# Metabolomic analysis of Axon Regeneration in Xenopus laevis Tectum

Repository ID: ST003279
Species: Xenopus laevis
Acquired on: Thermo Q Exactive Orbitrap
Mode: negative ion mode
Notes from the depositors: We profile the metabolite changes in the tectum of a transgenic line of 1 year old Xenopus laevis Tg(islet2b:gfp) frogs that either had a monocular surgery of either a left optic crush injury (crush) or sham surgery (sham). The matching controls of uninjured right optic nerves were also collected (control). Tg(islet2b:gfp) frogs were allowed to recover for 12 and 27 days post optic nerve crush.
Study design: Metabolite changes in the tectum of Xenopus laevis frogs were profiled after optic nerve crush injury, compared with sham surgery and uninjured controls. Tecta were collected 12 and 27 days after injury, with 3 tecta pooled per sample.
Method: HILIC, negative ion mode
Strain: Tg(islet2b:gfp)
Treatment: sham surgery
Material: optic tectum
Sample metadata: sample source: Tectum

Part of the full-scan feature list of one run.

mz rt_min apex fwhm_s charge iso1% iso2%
246.1248 1.18 6.8e3 5 - - -
157.8622 1.18 6.7e3 6 - - -
159.8444 1.18 6.7e3 9 - - -
119.9459 1.18 6.3e3 7 - - -
170.9435 1.18 6.3e3 7 - - -
249.0994 1.18 6.2e3 6 - - -
94.9641 1.18 6.1e3 5 - - -
169.8732 1.18 6.1e3 4 - - -
171.8703 1.18 6.0e3 4 - - -
209.0613 1.18 6.0e3 4 - - -
94.9239 1.18 5.8e3 8 - - -
245.9473 1.18 5.8e3 4 - - -
160.8382 1.18 5.8e3 13 - - -
423.2075 1.18 5.7e3 6 - - -
265.8511 1.18 5.7e3 8 - - -
243.7552 1.18 5.7e3 4 - - -
117.0182 1.18 5.6e3 4 - - -
163.8461 1.18 5.6e3 4 - - -
180.8778 1.18 5.4e3 4 - - -
384.9357 1.18 5.4e3 6 - - -
268.0610 1.18 4.9e3 4 - - -
177.8441 1.18 4.9e3 5 - - -
179.8396 1.18 4.9e3 4 - - -
258.8191 1.18 4.9e3 4 - - -
211.8305 1.18 4.2e3 4 - - -
221.9026 1.18 4.1e3 9 - - -
159.8592 1.18 3.6e3 5 - - -
411.6534 1.18 3.0e3 7 - - -
432.0967 1.18 2.6e3 6 - - -
465.7192 1.18 2.6e3 9 - - -
395.1760 1.18 2.5e3 8 - - -
145.9408 1.18 2.4e3 13 - - -
230.9860 1.18 2.3e3 13 - - -
87.7261 1.20 2.1e3 32 - - -
197.8024 1.22 4.7e3 10 - - -
68.9944 1.23 3.4e4 9 - - -
194.9881 1.23 1.7e4 36 - - -
180.8779 1.23 4.1e3 9 - - -
165.0072 1.23 1.8e3 14 - - -
148.9516 1.25 1.1e4 9 - - -
